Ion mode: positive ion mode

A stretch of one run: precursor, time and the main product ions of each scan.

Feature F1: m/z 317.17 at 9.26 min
81.070 13
107.085 14
119.086 14
145.101 16
257.152 15
271.168 20
285.148 16
299.163 28
299.199 19
317.172 100

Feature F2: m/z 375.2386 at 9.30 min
176.081 4
232.145 16
274.154 2
298.179 3
316.190 30
333.216 13
340.201 2
357.207 2
358.212 23
375.239 100

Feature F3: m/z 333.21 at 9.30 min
95.085 13
107.085 14
133.101 12
145.101 14
157.101 14
159.117 16
171.117 15
273.184 14
315.194 27
333.206 100

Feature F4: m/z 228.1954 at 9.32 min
81.070 37
83.085 40
95.085 100
97.101 26
109.101 61
119.085 17
133.101 26
175.148 77
193.158 34
228.196 14

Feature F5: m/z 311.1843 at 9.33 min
107.085 5
111.044 6
149.096 7
153.054 9
181.049 5
191.106 10
209.117 100
237.112 78
255.122 14
293.173 8

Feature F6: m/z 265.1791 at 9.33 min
145.101 21
159.117 22
189.127 17
191.106 14
201.163 20
211.148 16
219.174 54
229.158 47
247.169 100
265.179 14

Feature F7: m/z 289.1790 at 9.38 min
145.101 28
151.075 27
159.117 21
171.116 39
183.117 22
229.122 22
229.158 34
231.138 25
271.168 65
289.179 100

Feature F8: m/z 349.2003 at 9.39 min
95.085 49
107.085 53
109.065 51
119.085 56
133.101 50
145.101 46
159.117 51
317.174 44
331.189 80
349.203 100

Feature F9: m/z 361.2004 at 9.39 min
109.065 19
119.085 20
133.101 20
147.080 25
157.101 21
159.117 20
207.100 30
329.174 28
343.190 32
361.199 100

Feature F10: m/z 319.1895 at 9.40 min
107.085 27
119.085 28
133.101 28
145.101 30
151.112 26
273.185 32
283.169 30
301.179 56
301.215 39
319.189 100

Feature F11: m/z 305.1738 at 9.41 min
109.065 24
121.101 27
145.101 23
159.116 24
171.117 25
245.153 34
259.168 27
287.164 48
287.200 28
305.173 100

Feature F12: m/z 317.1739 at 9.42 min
95.085 20
107.085 23
109.101 21
119.085 25
157.101 20
257.153 27
271.169 32
299.163 37
299.200 29
317.173 100

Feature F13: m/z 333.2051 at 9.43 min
95.085 22
105.070 20
107.085 25
119.085 18
159.117 17
287.128 34
287.196 19
297.184 18
315.194 32
333.207 100

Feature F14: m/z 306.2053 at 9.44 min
84.081 18
95.049 14
126.091 16
131.085 12
133.101 14
156.102 23
161.096 17
187.111 21
211.148 13
229.158 100

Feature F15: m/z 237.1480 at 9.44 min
119.085 24
131.085 22
133.101 21
159.117 88
161.132 87
177.127 30
191.143 31
205.122 100
219.138 96
237.148 47

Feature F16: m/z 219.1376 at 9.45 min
131.085 7
145.101 8
159.117 20
173.132 7
177.091 9
187.112 11
191.143 6
201.127 6
204.114 8
219.138 100

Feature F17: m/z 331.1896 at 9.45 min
107.085 17
119.085 18
157.100 17
171.116 20
211.147 15
229.121 16
253.158 17
285.184 21
313.179 51
331.189 100

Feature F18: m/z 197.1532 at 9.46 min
81.070 18
95.085 75
109.101 14
123.080 84
133.101 17
135.117 18
137.096 18
141.091 100
179.106 43
197.153 31

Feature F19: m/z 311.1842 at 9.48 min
109.065 37
149.096 17
151.075 14
193.122 70
209.117 100
219.138 22
237.111 70
261.148 32
279.158 15
293.174 17

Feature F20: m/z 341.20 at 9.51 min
107.085 5
109.101 4
179.106 19
207.101 22
209.153 5
235.169 100
263.163 55
281.174 12
295.190 49
323.187 4

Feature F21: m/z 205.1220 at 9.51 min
105.070 8
119.085 12
121.101 8
131.085 22
145.101 16
147.080 11
159.117 47
163.112 16
187.111 25
205.122 100

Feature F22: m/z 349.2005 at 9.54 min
81.070 40
107.085 47
109.101 39
119.085 42
145.101 39
149.096 40
151.111 67
303.195 45
331.189 68
349.199 100

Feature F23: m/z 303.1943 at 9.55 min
93.070 15
95.085 19
107.085 17
123.080 15
133.101 15
151.075 19
161.096 19
243.137 16
285.184 22
303.194 100

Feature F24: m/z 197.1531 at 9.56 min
81.070 16
83.086 18
95.085 69
99.080 11
123.080 75
137.132 50
141.091 100
155.143 45
179.106 16
197.153 35

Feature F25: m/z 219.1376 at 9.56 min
119.085 9
131.085 15
145.101 19
159.080 11
159.116 28
173.132 25
177.090 12
191.143 8
201.127 9
219.138 100

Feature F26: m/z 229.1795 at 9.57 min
81.070 8
83.085 8
95.085 31
123.080 38
137.132 42
141.091 75
151.148 7
155.143 100
169.158 21
197.153 96

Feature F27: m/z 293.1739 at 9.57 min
121.101 39
159.117 42
163.112 42
173.132 40
215.143 52
233.153 47
247.169 49
261.147 100
275.164 80
293.174 83

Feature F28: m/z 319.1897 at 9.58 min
107.085 26
109.101 28
119.085 30
145.101 27
157.101 26
171.117 25
273.185 25
287.163 35
301.179 45
319.189 100

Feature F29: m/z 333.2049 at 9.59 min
107.085 23
119.085 17
121.101 18
157.101 19
213.127 16
287.199 25
297.184 24
315.158 17
315.195 44
333.207 100

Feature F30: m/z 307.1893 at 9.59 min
107.085 29
121.101 46
131.085 33
159.117 29
167.070 91
189.127 42
247.169 33
261.184 36
289.179 100
307.189 67

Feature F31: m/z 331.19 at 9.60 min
133.101 18
135.080 27
145.101 18
157.101 26
159.117 19
183.116 17
271.168 23
285.184 27
313.179 47
331.189 100

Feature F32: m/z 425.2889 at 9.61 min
81.070 15
83.049 10
93.070 13
95.049 34
107.085 11
109.101 100
121.101 11
155.070 33
159.116 14
193.158 12

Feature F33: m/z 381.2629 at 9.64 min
79.054 29
81.070 83
91.054 43
93.070 27
95.085 45
105.070 70
119.085 52
121.101 35
147.117 100
210.185 42

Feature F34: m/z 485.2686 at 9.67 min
81.070 5
85.101 4
95.085 7
109.101 5
139.015 32
213.052 6
285.242 100
405.239 14

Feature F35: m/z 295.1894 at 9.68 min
83.086 37
101.023 50
133.101 42
165.054 44
175.112 60
179.106 52
193.122 95
221.117 100
239.127 43
267.195 75

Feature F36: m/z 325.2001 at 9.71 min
163.111 8
209.117 100
237.112 70
251.127 7
265.179 23
269.137 13
279.195 18
293.174 13
307.189 33
325.200 14

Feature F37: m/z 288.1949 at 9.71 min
125.096 41
146.096 19
162.127 10
164.107 12
172.112 16
200.143 100
218.154 57
232.169 10
288.195 15

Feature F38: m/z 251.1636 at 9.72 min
139.039 10
173.132 9
191.106 8
191.143 11
195.101 66
205.159 9
209.117 48
219.138 15
233.153 12
251.164 100

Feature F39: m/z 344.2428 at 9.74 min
115.039 20
129.091 9
149.096 10
175.112 11
193.122 8
231.174 8
249.184 23
263.200 19
281.210 100
309.205 35

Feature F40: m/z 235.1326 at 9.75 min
119.085 30
133.101 33
147.080 32
147.117 27
175.112 39
175.148 24
179.070 22
189.127 24
217.122 84
235.133 100

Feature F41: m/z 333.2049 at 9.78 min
95.085 18
107.085 27
109.101 18
119.085 18
121.101 23
135.080 18
157.101 18
287.200 18
315.195 38
333.208 100

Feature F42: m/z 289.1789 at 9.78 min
95.085 22
109.065 19
145.101 22
151.112 32
187.112 22
189.127 24
229.158 26
243.174 21
271.169 42
289.179 100

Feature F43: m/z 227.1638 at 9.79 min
95.085 12
109.101 25
111.080 15
139.075 26
149.132 14
151.148 11
167.143 12
171.101 29
195.138 28
227.164 100

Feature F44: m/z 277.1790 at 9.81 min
95.085 18
107.085 19
133.101 20
157.101 19
161.096 20
185.132 20
235.169 50
245.153 22
259.168 29
277.179 100

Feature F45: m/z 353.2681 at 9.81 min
85.101 100
119.085 12
159.117 14
161.132 18
173.132 16
185.132 17
187.148 13
287.236 19
299.236 20
317.247 27

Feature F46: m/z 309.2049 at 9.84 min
115.039 100
133.101 35
137.059 34
165.054 39
175.112 26
179.106 32
193.122 80
221.117 57
253.143 28
281.210 63

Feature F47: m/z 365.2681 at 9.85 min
81.070 62
95.085 74
97.101 100
105.070 64
107.085 62
119.085 59
131.085 68
159.116 67
161.133 63
173.132 87

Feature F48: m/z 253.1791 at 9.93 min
89.060 13
95.085 10
121.101 11
123.044 12
133.101 10
141.054 40
179.106 20
197.117 100
221.150 13
253.178 16

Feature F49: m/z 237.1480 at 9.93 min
123.080 7
127.075 13
135.080 10
153.091 43
173.132 13
175.148 11
191.143 11
209.153 21
219.138 30
237.148 100

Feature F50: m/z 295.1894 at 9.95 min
81.070 21
95.085 33
109.101 50
123.117 20
133.101 23
137.096 26
141.127 33
155.106 50
207.101 100
221.116 22

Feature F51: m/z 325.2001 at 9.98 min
107.085 16
149.096 51
191.106 24
201.163 25
229.158 60
247.169 37
257.153 24
275.163 70
279.195 100
293.174 22

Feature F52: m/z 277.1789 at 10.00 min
147.044 76
165.054 100
203.106 20
221.117 48
259.169 7
277.179 7

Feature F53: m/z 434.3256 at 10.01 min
112.112 100
416.315 23
434.326 61

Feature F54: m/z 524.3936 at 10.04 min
79.054 24
81.070 22
91.054 36
93.070 27
95.085 25
105.070 26
107.085 22
119.085 27
210.149 29
506.383 100

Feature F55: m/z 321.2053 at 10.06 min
97.065 14
99.044 21
113.096 19
155.106 59
165.091 77
189.127 15
191.143 19
219.138 41
263.164 22
321.205 100

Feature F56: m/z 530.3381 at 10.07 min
203.127 7
209.117 14
229.182 5
237.112 33
293.174 14
494.362 100
495.294 10
530.338 13

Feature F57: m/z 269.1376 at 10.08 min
111.044 9
115.039 5
153.054 13
181.049 5
181.122 5
191.106 8
209.117 100
237.112 42

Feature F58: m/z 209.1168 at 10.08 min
83.049 14
107.085 12
111.044 25
125.060 19
149.096 22
153.054 32
163.111 16
181.122 29
191.106 29
209.117 100

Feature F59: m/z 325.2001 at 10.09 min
111.044 5
153.054 9
181.049 5
191.106 5
209.117 100
237.112 87
269.138 18
293.174 8
325.201 5

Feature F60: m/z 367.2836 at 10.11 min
81.070 53
95.085 56
109.101 69
159.117 52
161.132 60
173.132 61
187.148 49
301.251 62
313.251 65
331.262 100

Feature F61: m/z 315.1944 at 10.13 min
121.101 13
133.101 13
145.101 14
159.117 13
187.111 57
199.112 13
229.195 42
269.191 15
297.184 49
315.194 100

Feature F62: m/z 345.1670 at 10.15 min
81.070 9
93.070 8
95.085 12
107.086 11
109.101 10
145.101 9
296.258 12
313.179 11
327.194 8
345.167 100

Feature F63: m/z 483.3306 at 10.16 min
81.070 34
83.049 45
95.085 40
121.101 35
125.059 100
135.116 46
143.070 54
429.299 34
447.307 42
465.320 65

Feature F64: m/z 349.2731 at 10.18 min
85.101 100
95.085 41
105.070 33
107.085 41
111.044 39
119.085 40
145.101 38
159.116 37
301.252 36
331.262 41

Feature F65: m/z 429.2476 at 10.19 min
93.070 75
95.085 78
107.085 81
109.101 74
115.039 97
121.101 76
145.101 70
237.110 100
293.174 70
411.243 86

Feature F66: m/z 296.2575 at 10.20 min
81.070 32
95.085 30
109.101 40
127.112 96
135.117 37
153.127 17
169.122 45
261.221 17
279.231 100
296.258 22

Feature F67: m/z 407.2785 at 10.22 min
81.070 32
83.049 41
93.070 35
95.049 41
95.085 32
109.101 100
121.101 30
159.117 31
193.158 41
351.177 32

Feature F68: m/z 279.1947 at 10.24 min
145.101 14
159.117 16
189.127 9
191.106 7
201.163 16
211.148 7
219.174 54
229.158 25
247.169 100
279.194 13

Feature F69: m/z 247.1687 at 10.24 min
105.069 12
124.087 13
145.101 17
159.117 15
187.148 14
191.106 10
201.163 16
219.174 12
229.158 12
247.169 100

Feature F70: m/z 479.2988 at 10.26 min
81.070 26
83.049 42
93.070 24
107.085 21
109.101 100
123.117 22
145.101 36
151.111 21
159.117 23
193.158 46

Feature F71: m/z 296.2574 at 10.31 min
81.070 81
93.070 62
95.085 100
121.101 67
135.117 53
153.127 47
222.047 48
243.211 46
261.221 53
279.231 95

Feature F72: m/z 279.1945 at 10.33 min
145.101 19
159.117 21
191.106 13
201.163 22
205.123 7
219.174 8
247.169 100
279.195 8

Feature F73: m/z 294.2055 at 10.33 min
161.096 39
165.054 21
175.111 10
179.106 10
203.106 45
221.117 100

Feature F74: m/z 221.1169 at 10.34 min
137.059 12
161.096 100
165.054 70
175.111 24
179.106 58
203.106 22
221.117 61

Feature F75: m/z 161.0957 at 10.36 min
91.054 5
93.070 2
105.070 23
119.085 3
121.064 3
131.085 4
133.065 3
133.101 24
146.072 8
161.096 100

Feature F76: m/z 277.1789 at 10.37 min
161.096 100
163.075 8
165.054 28
175.111 26
179.106 16
203.106 67
219.138 10
221.117 60
236.172 12
277.179 10

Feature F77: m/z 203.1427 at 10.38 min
105.070 1
119.085 3
133.101 2
157.101 6
161.096 23
161.132 3
170.109 12
175.111 5
185.132 31
203.143 100

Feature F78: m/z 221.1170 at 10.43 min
105.070 4
123.117 6
133.101 6
137.059 12
161.096 100
165.054 61
175.111 23
179.106 50
203.106 20
221.117 57

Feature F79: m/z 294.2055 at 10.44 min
161.096 36
165.054 18
175.111 9
179.106 8
203.106 41
221.117 100

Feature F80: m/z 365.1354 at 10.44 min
143.106 100
144.110 73
365.135 71

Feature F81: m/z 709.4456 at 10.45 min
105.070 82
119.085 86
121.101 79
133.101 62
151.075 64
165.091 88
203.143 100
221.154 95
617.384 89
709.452 62

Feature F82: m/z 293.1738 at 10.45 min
85.065 8
95.085 5
163.075 5
177.091 10
209.117 6
219.138 100
233.153 7
237.111 11
261.148 10
293.175 11

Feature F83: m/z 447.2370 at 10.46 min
81.070 66
93.070 65
95.085 76
105.070 65
107.085 74
109.101 98
119.085 61
121.101 100
279.122 58
432.090 62

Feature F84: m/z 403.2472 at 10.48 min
95.085 81
105.070 41
107.085 33
109.101 30
119.085 32
133.101 100
137.096 28
161.132 49
169.086 38
403.246 82

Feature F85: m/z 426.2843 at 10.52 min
131.085 10
173.096 10
205.122 15
209.117 49
237.112 100
293.174 51
313.179 14
327.195 10
345.206 12
409.258 19

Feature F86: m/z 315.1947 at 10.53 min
81.070 5
95.085 5
105.070 5
121.101 5
159.116 5
203.070 42
259.132 75
283.169 5
297.185 5
315.195 100

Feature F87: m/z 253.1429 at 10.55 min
81.070 8
83.085 9
95.085 13
109.101 9
137.059 16
165.054 13
165.128 7
193.122 100
221.117 95
253.142 13

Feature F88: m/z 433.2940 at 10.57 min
81.070 35
83.049 54
95.086 51
107.085 41
109.101 40
119.086 35
121.101 34
133.101 35
143.070 100
291.118 33

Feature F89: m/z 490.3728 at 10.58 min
104.107 100
132.102 21
490.373 92

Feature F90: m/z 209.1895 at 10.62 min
81.070 8
93.070 8
95.085 9
107.085 10
111.080 9
121.101 9
125.096 13
135.116 8
139.112 8
209.189 100

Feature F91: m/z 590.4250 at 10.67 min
85.101 20
89.060 100
109.101 21
121.064 31
133.086 68
165.091 23
177.112 22
247.205 23
291.231 44
335.257 29

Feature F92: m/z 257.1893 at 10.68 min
105.070 22
123.080 23
131.085 43
133.101 38
135.117 37
145.101 34
173.132 100
201.127 20
215.179 25
257.189 76

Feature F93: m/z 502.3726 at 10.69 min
85.101 21
89.060 100
121.065 58
133.086 67
165.091 43
177.112 20
247.205 23
291.231 38
359.206 46
485.346 27

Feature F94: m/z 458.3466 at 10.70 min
85.101 24
89.060 87
121.065 81
133.086 69
165.091 51
209.117 22
247.205 18
291.231 26
315.179 100
441.321 28

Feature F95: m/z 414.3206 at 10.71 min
85.101 19
89.060 49
93.070 9
121.065 66
133.086 29
165.091 46
177.112 8
209.117 12
271.153 100
397.294 9

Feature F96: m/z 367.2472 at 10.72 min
81.070 7
93.070 6
95.085 7
107.085 6
109.101 8
209.117 90
237.112 100
255.122 26
293.174 19
311.184 27

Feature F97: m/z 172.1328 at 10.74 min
81.070 5
83.085 5
95.085 7
109.101 100
111.080 4
119.085 8
137.096 6
155.106 16

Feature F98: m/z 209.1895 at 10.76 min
93.070 7
95.085 7
107.085 7
109.101 5
111.080 10
121.101 8
125.096 7
139.112 14
153.127 5
209.190 100

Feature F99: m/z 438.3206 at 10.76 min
95.085 37
107.085 31
109.101 48
161.132 37
318.278 41
343.263 44
378.299 31
402.300 45
420.310 100
438.321 55

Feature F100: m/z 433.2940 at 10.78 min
81.070 9
83.049 25
95.085 13
97.065 14
119.085 9
121.101 8
125.060 18
135.117 11
143.070 100
175.148 9
